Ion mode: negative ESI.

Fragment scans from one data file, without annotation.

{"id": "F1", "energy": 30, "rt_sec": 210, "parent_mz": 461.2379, "MZ": [72.3293,96.8572,96.8643], "rel": [100,86,51]}

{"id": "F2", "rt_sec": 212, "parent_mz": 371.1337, "MZ": [221.0646,267.0703,371.1338], "rel": [3,4,100]}

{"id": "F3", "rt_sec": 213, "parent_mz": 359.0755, "MZ": [359.0755], "rel": [100]}

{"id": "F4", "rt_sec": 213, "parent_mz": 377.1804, "MZ": [359.0755,360.0792,377.1804], "rel": [12,2,100]}

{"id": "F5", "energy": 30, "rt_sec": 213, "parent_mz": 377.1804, "MZ": [72.3275,96.8584], "rel": [87,100]}

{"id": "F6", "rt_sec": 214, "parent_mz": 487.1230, "MZ": [373.1849,377.1803,378.1830,419.1903,420.1928,487.1230], "rel": [13,82,11,100,16,28]}

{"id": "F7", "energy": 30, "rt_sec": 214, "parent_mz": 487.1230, "MZ": [72.4967,96.8610,161.0217,487.1208], "rel": [58,100,78,49]}

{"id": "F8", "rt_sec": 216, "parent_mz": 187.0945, "MZ": [187.0945], "rel": [100]}

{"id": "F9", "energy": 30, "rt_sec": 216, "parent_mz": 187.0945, "MZ": [96.8622,125.0939,187.0947], "rel": [9,100,43]}

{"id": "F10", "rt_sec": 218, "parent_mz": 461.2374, "MZ": [461.2378], "rel": [100]}

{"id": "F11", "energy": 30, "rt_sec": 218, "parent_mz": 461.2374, "MZ": [72.4914,96.8624,145.0264], "rel": [92,100,55]}

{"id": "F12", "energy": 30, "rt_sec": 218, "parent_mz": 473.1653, "MZ": [96.8611,473.1644], "rel": [71,100]}
